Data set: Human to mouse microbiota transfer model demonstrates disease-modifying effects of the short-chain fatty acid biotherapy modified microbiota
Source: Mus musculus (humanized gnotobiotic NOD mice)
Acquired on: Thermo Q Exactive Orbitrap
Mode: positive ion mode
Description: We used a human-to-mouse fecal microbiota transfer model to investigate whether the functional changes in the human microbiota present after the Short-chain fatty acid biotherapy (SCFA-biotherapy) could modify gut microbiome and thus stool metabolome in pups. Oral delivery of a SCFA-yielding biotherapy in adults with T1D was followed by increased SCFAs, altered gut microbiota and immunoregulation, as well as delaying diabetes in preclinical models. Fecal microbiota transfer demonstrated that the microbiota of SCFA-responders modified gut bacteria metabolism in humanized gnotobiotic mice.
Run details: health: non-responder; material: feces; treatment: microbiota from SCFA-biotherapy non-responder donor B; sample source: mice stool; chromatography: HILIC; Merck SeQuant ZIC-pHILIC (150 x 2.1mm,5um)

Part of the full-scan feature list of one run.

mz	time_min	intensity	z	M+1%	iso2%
260.133	10.19	2.5e6	-	-	-
147.065	10.19	2.1e6	-	-	-
338.143	10.19	1.3e6	-	-	-
341.263	10.19	1.2e6	-	-	-
160.061	10.20	2.9e6	-	-	-
282.099	10.20	2.4e6	-	-	-
286.142	10.20	1.9e6	-	-	-
222.088	10.22	4.0e6	-	-	-
114.055	10.22	1.9e6	-	-	-
238.094	10.22	1.7e6	-	-	-
401.194	10.22	1.6e6	-	-	-
370.176	10.22	1.3e6	-	-	-
277.140	10.22	1.1e6	-	-	-
244.130	10.23	3.4e6	-	-	-
184.109	10.23	1.4e6	-	-	-
283.128	10.25	3.2e6	-	-	-
284.136	10.26	2.1e6	-	-	-
130.050	10.26	2.0e6	-	-	-
218.049	10.26	1.5e6	-	-	-
350.124	10.26	1.3e6	-	-	-
195.077	10.26	1.1e6	-	-	-
306.156	10.28	3.1e6	-	-	-
199.072	10.28	1.8e6	-	-	-
226.119	10.28	1.8e6	-	-	-
350.182	10.28	1.6e6	-	-	-
178.062	10.29	3.2e6	-	-	-
242.124	10.29	1.2e6	-	-	-
274.092	10.31	4.6e6	-	-	-
312.108	10.31	3.2e6	-	-	-
151.097	10.31	2.2e6	-	-	-
133.086	10.31	2.0e6	-	-	-
328.124	10.31	1.8e6	-	-	-
159.065	10.31	1.1e6	-	-	-
320.171	10.31	1.1e6	-	-	-
220.118	10.32	5.1e6	-	-	-
173.079	10.32	2.2e6	-	-	-
263.064	10.32	1.8e6	-	-	-
255.107	10.32	1.6e6	-	-	-
438.197	10.32	1.3e6	-	-	-
358.149	10.32	1.2e6	-	-	-
309.145	10.34	5.1e6	-	-	-
218.093	10.34	3.4e6	-	-	-
206.045	10.34	2.0e6	-	-	-
307.165	10.34	1.5e6	-	-	-
451.249	10.34	1.4e6	-	-	-
303.138	10.34	1.4e6	-	-	-
181.098	10.34	1.2e6	-	-	-
212.104	10.35	3.1e6	-	-	-
262.099	10.35	1.9e6	-	-	-
196.004	10.35	1.8e6	-	-	-
264.087	10.35	1.7e6	-	-	-
291.120	10.35	1.4e6	-	-	-
169.061	10.35	1.3e6	-	-	-
332.170	10.35	1.1e6	-	-	-
268.154	10.37	1.5e6	-	-	-
336.157	10.37	1.2e6	-	-	-
138.019	10.37	1.2e6	-	-	-
115.087	10.38	3.7e6	-	-	-
294.095	10.38	3.5e6	-	-	-
382.149	10.38	1.6e6	-	-	-
266.175	10.38	1.3e6	-	-	-
447.217	10.38	1.3e6	-	-	-
321.106	10.40	3.3e6	-	-	-
209.129	10.40	1.7e6	-	-	-
155.046	10.40	1.5e6	-	-	-
333.166	10.40	1.3e6	-	-	-
232.130	10.41	2.1e6	-	-	-
266.124	10.41	2.1e6	-	-	-
348.129	10.41	1.3e6	-	-	-
165.076	10.41	1.3e6	-	-	-
306.135	10.41	1.1e6	-	-	-
319.140	10.43	4.8e6	-	-	-
178.108	10.43	1.1e6	-	-	-
418.172	10.43	1.1e6	-	-	-
323.124	10.44	3.7e6	-	-	-
132.113	10.44	1.7e6	-	-	-
180.066	10.44	1.5e6	-	-	-
423.178	10.44	1.2e6	-	-	-
310.177	10.44	1.1e6	-	-	-
300.127	10.46	2.8e6	-	-	-
401.166	10.46	1.8e6	-	-	-
167.599	10.46	1.1e6	-	-	-
329.147	10.47	3.3e6	-	-	-
467.251	10.47	1.6e6	-	-	-
132.066	10.47	1.3e6	-	-	-
194.118	10.47	1.2e6	-	-	-
413.154	10.47	1.1e6	-	-	-
86.096	10.49	4.2e6	-	-	-
141.075	10.49	2.5e6	-	-	-
375.203	10.49	1.6e6	-	-	-
353.154	10.49	1.1e6	-	-	-
162.113	10.50	4.3e6	-	-	-
341.169	10.50	3.9e6	1	25	-
370.162	10.50	3.2e6	-	-	-
271.141	10.50	2.2e6	-	-	-
379.180	10.50	2.1e6	-	-	-
370.207	10.50	1.9e6	-	-	-
358.112	10.50	1.5e6	-	-	-
388.148	10.50	1.4e6	-	-	-
340.139	10.50	1.4e6	-	-	-
349.179	10.50	1.3e6	-	-	-
179.082	10.50	1.3e6	-	-	-
258.169	10.52	4.0e6	2	36	-
353.134	10.52	1.5e6	-	-	-
166.092	10.52	1.2e6	-	-	-
410.200	10.52	1.1e6	-	-	-
192.088	10.52	1.0e6	-	-	-
398.204	10.53	5.4e6	1	21	-
253.118	10.53	3.7e6	-	-	-
236.103	10.53	3.3e6	-	-	-
188.103	10.53	3.0e6	-	-	-
515.330	10.53	2.0e6	-	-	-
203.056	10.53	1.8e6	-	-	-
359.158	10.53	1.5e6	-	-	-
250.073	10.53	1.5e6	-	-	-
215.092	10.53	1.1e6	-	-	-
469.191	10.53	1.1e6	-	-	-
303.155	10.55	2.8e6	-	-	-
141.083	10.55	1.6e6	-	-	-
241.155	10.55	1.3e6	-	-	-
334.150	10.55	1.3e6	-	-	-
317.135	10.55	1.2e6	-	-	-
347.095	10.56	5.1e6	-	-	-
295.129	10.56	5.0e6	-	-	-
280.118	10.56	3.3e6	-	-	-
367.170	10.56	2.6e6	-	-	-
198.113	10.56	2.6e6	-	-	-
204.124	10.56	2.4e6	-	-	-
224.128	10.56	2.4e6	-	-	-
92.110	10.56	2.3e6	-	-	-
483.247	10.56	1.7e6	-	-	-
232.082	10.56	1.7e6	-	-	-
215.139	10.56	1.6e6	-	-	-
456.208	10.56	1.5e6	-	-	-
314.139	10.56	1.3e6	-	-	-
391.187	10.56	1.3e6	-	-	-
664.862	10.56	1.3e6	-	-	-
142.087	10.56	1.3e6	-	-	-
250.033	10.56	1.2e6	-	-	-
331.150	10.58	2.6e6	-	-	-
372.075	10.58	1.5e6	-	-	-
220.083	10.58	1.4e6	-	-	-
302.093	10.58	1.3e6	-	-	-
211.109	10.58	1.2e6	-	-	-
116.071	10.58	1.1e6	-	-	-
251.103	10.59	4.5e6	-	-	-
310.129	10.59	2.6e6	-	-	-
142.063	10.59	2.6e6	-	-	-
141.055	10.59	2.4e6	-	-	-
129.055	10.59	2.0e6	-	-	-
291.133	10.59	1.7e6	-	-	-
206.082	10.59	1.3e6	-	-	-
293.113	10.59	1.2e6	-	-	-
138.055	10.59	1.1e6	-	-	-
196.601	10.59	1.1e6	-	-	-
355.223	10.61	3.0e6	-	-	-
165.103	10.61	1.6e6	-	-	-
238.129	10.61	1.5e6	-	-	-
362.143	10.61	1.1e6	-	-	-
314.160	10.62	4.9e6	-	-	-
348.178	10.62	4.9e6	-	-	-
210.088	10.62	3.8e6	-	-	-
450.235	10.62	2.4e6	-	-	-
211.118	10.62	2.0e6	-	-	-
345.250	10.62	2.0e6	-	-	-
325.113	10.62	1.3e6	-	-	-
280.093	10.62	1.2e6	-	-	-
437.240	10.62	1.2e6	-	-	-
346.174	10.62	1.2e6	-	-	-
227.112	10.62	1.1e6	-	-	-
240.087	10.64	4.9e6	-	-	-
189.087	10.64	4.6e6	-	-	-
164.092	10.64	4.6e6	-	-	-
324.129	10.64	4.0e6	-	-	-
213.078	10.64	3.6e6	-	-	-
146.072	10.64	2.5e6	-	-	-
206.066	10.64	2.4e6	-	-	-
194.104	10.64	1.2e6	-	-	-
396.129	10.64	1.1e6	-	-	-
156.077	10.65	4.3e6	-	-	-
231.098	10.65	1.9e6	-	-	-
250.143	10.65	1.5e6	-	-	-
283.165	10.65	1.4e6	-	-	-
246.145	10.67	3.5e6	-	-	-
141.084	10.67	2.2e6	-	-	-
141.046	10.67	2.0e6	-	-	-
233.101	10.68	2.8e6	-	-	-
223.108	10.68	1.8e6	-	-	-
175.108	10.68	1.1e6	-	-	-
164.071	10.68	1.1e6	-	-	-
341.185	10.68	1.1e6	-	-	-
222.113	10.70	1.7e6	-	-	-
316.152	10.70	1.6e6	-	-	-
356.148	10.70	1.5e6	-	-	-
218.139	10.70	1.1e6	-	-	-
383.145	10.70	1.1e6	-	-	-
146.081	10.72	2.6e6	-	-	-
193.142	10.72	1.6e6	-	-	-
192.066	10.72	1.2e6	-	-	-
255.086	10.72	1.2e6	-	-	-
352.187	10.72	1.1e6	-	-	-
159.077	10.73	4.3e6	-	-	-
329.133	10.73	2.1e6	-	-	-
303.105	10.73	1.5e6	-	-	-
233.113	10.73	1.4e6	-	-	-
268.140	10.73	1.3e6	-	-	-
392.155	10.75	3.4e6	-	-	-
214.071	10.75	3.2e6	-	-	-
452.177	10.75	2.6e6	-	-	-
298.091	10.75	1.6e6	-	-	-
335.145	10.75	1.2e6	-	-	-
271.069	10.75	1.1e6	-	-	-
476.330	10.75	1.1e6	-	-	-
227.139	10.76	5.1e6	-	-	-
208.023	10.76	3.3e6	-	-	-
415.114	10.76	2.8e6	-	-	-
298.150	10.76	2.8e6	-	-	-
373.160	10.76	2.6e6	-	-	-
148.039	10.76	1.6e6	-	-	-
92.049	10.76	1.2e6	-	-	-
360.129	10.76	1.2e6	-	-	-
200.103	10.76	1.1e6	-	-	-
451.252	10.76	1.1e6	-	-	-
208.027	10.78	4.5e6	-	-	-
252.025	10.78	4.1e6	-	-	-
217.098	10.78	3.0e6	-	-	-
255.097	10.78	2.7e6	-	-	-
291.156	10.78	2.1e6	-	-	-
217.108	10.78	1.8e6	-	-	-
350.161	10.78	1.6e6	-	-	-
277.092	10.78	1.5e6	-	-	-
134.060	10.79	2.6e6	-	-	-
246.017	10.79	2.4e6	-	-	-
333.134	10.79	2.3e6	-	-	-
188.129	10.79	1.9e6	-	-	-
459.078	10.79	1.6e6	-	-	-
190.098	10.79	1.4e6	-	-	-
208.087	10.81	3.3e6	-	-	-
234.088	10.81	2.6e6	-	-	-
300.120	10.81	2.3e6	-	-	-
336.192	10.81	1.6e6	-	-	-
205.119	10.81	1.4e6	-	-	-
404.155	10.81	1.3e6	-	-	-
208.143	10.81	1.2e6	-	-	-
394.111	10.81	1.1e6	-	-	-
227.128	10.82	4.3e6	-	-	-
167.082	10.82	4.0e6	-	-	-
300.144	10.82	4.0e6	-	-	-
221.093	10.82	2.4e6	-	-	-
144.045	10.82	2.4e6	-	-	-
253.070	10.82	1.5e6	-	-	-
165.076	10.82	1.2e6	-	-	-
187.058	10.84	3.0e6	-	-	-
116.050	10.84	2.0e6	-	-	-
326.172	10.84	1.4e6	-	-	-
451.134	10.84	1.3e6	-	-	-
214.119	10.85	3.1e6	-	-	-
498.124	10.85	2.4e6	-	-	-
508.144	10.85	2.2e6	-	-	-
159.063	10.85	2.1e6	-	-	-
244.155	10.85	2.1e6	-	-	-
324.110	10.85	2.1e6	-	-	-
285.145	10.85	1.9e6	-	-	-
192.124	10.85	1.7e6	-	-	-
340.158	10.85	1.6e6	-	-	-
205.091	10.85	1.6e6	-	-	-
317.134	10.85	1.3e6	-	-	-
168.077	10.85	1.1e6	-	-	-
282.133	10.87	3.0e6	-	-	-
453.235	10.87	2.2e6	-	-	-
454.193	10.87	2.0e6	-	-	-
349.151	10.87	2.0e6	-	-	-
334.150	10.87	1.5e6	-	-	-
252.160	10.87	1.4e6	-	-	-
356.148	10.87	1.3e6	-	-	-
260.103	10.87	1.2e6	-	-	-
208.118	10.88	3.2e6	-	-	-
271.081	10.88	3.0e6	-	-	-
265.118	10.88	2.5e6	-	-	-
406.171	10.88	2.2e6	-	-	-
328.101	10.88	1.4e6	-	-	-
476.175	10.88	1.4e6	-	-	-
272.149	10.88	1.1e6	-	-	-
137.041	10.88	1.1e6	-	-	-
317.171	10.88	1.1e6	-	-	-
417.200	10.88	1.1e6	-	-	-
190.041	10.88	1.1e6	-	-	-
129.066	10.90	1.6e6	-	-	-
409.170	10.90	1.4e6	-	-	-
291.128	10.90	1.4e6	-	-	-
184.109	10.91	3.9e6	-	-	-
295.165	10.91	3.2e6	-	-	-
138.049	10.91	2.4e6	-	-	-
266.089	10.91	1.6e6	-	-	-
333.116	10.91	1.2e6	-	-	-
342.156	10.93	5.3e6	-	-	-
202.119	10.93	4.1e6	-	-	-
152.057	10.93	3.9e6	-	-	-
275.144	10.93	2.9e6	-	-	-
299.160	10.93	2.1e6	-	-	-
281.149	10.93	1.5e6	-	-	-
182.093	10.93	1.1e6	-	-	-
295.142	10.94	4.3e6	-	-	-
334.176	10.94	3.0e6	1	33	-
175.079	10.94	2.9e6	-	-	-
400.181	10.94	2.9e6	-	-	-
248.150	10.94	2.3e6	-	-	-
257.124	10.94	2.0e6	-	-	-
237.135	10.94	1.8e6	-	-	-
142.050	10.94	1.6e6	-	-	-
278.113	10.94	1.6e6	-	-	-
432.149	10.94	1.4e6	-	-	-
197.112	10.94	1.3e6	-	-	-
384.186	10.94	1.1e6	-	-	-
421.158	10.96	2.9e6	-	-	-
305.150	10.96	2.7e6	-	-	-
225.098	10.96	1.4e6	-	-	-
259.092	10.96	1.4e6	-	-	-
228.098	10.97	4.1e6	-	-	-
214.108	10.97	3.7e6	-	-	-
383.145	10.97	1.3e6	-	-	-
307.103	10.97	1.2e6	-	-	-
387.177	10.97	1.2e6	-	-	-
215.103	10.99	3.1e6	-	-	-
241.107	10.99	1.6e6	-	-	-
92.110	10.99	1.3e6	-	-	-
207.102	10.99	1.3e6	-	-	-
347.182	10.99	1.2e6	-	-	-
286.142	10.99	1.1e6	-	-	-
179.107	11.00	2.8e6	-	-	-
422.165	11.00	1.3e6	-	-	-
335.145	11.00	1.2e6	-	-	-
341.263	11.00	1.2e6	-	-	-
225.112	11.02	3.9e6	-	-	-
272.125	11.02	3.1e6	-	-	-
565.156	11.02	3.1e6	-	-	-
178.071	11.02	2.3e6	-	-	-
227.114	11.02	1.6e6	-	-	-
242.139	11.02	1.4e6	-	-	-
375.193	11.03	5.4e6	1	24	-
265.105	11.03	5.1e6	-	-	-
289.113	11.03	3.5e6	-	-	-
297.181	11.03	3.4e6	-	-	-
213.087	11.03	3.3e6	-	-	-
86.096	11.03	2.7e6	-	-	-
148.061	11.03	2.2e6	-	-	-
165.092	11.03	1.2e6	-	-	-
210.077	11.05	5.5e6	-	-	-
196.061	11.05	3.0e6	-	-	-
239.103	11.05	2.4e6	-	-	-
359.145	11.05	2.3e6	-	-	-
278.090	11.05	2.0e6	-	-	-
237.096	11.05	1.7e6	-	-	-
185.064	11.05	1.7e6	-	-	-
368.172	11.05	1.4e6	-	-	-
365.135	11.05	1.4e6	-	-	-
353.134	11.05	1.4e6	-	-	-
162.096	11.05	1.3e6	-	-	-
114.055	11.05	1.3e6	-	-	-
227.053	11.05	1.2e6	-	-	-
255.145	11.05	1.1e6	-	-	-
370.150	11.05	1.1e6	-	-	-
285.157	11.05	1.1e6	-	-	-
289.092	11.06	4.1e6	-	-	-
332.151	11.06	3.6e6	-	-	-
397.161	11.06	1.6e6	-	-	-
356.134	11.06	1.4e6	-	-	-
288.124	11.06	1.2e6	-	-	-
180.116	11.06	1.2e6	-	-	-
396.184	11.06	1.1e6	-	-	-
275.160	11.08	1.6e6	-	-	-
364.160	11.08	1.1e6	-	-	-
147.077	11.09	2.0e6	-	-	-
183.075	11.09	1.8e6	-	-	-
225.123	11.09	1.7e6	-	-	-
151.081	11.09	1.4e6	-	-	-
223.096	11.09	1.1e6	-	-	-
217.090	11.09	1.1e6	-	-	-
263.089	11.09	1.1e6	-	-	-
326.145	11.11	3.8e6	-	-	-
187.072	11.11	2.6e6	-	-	-
382.197	11.11	1.9e6	-	-	-
386.144	11.11	1.2e6	-	-	-
329.171	11.12	1.7e6	-	-	-
203.140	11.12	1.5e6	-	-	-
277.155	11.12	1.3e6	-	-	-
334.093	11.14	3.4e6	-	-	-
350.144	11.14	2.4e6	-	-	-
190.072	11.14	1.2e6	-	-	-
344.133	11.15	2.3e6	-	-	-
358.150	11.15	1.7e6	-	-	-
289.174	11.15	1.6e6	-	-	-
376.160	11.15	1.4e6	-	-	-
245.186	11.17	1.8e6	-	-	-
281.145	11.17	1.7e6	-	-	-
214.091	11.17	1.4e6	-	-	-
322.129	11.17	1.3e6	-	-	-
292.166	11.17	1.2e6	-	-	-
338.123	11.17	1.2e6	-	-	-
374.158	11.18	4.2e6	-	-	-
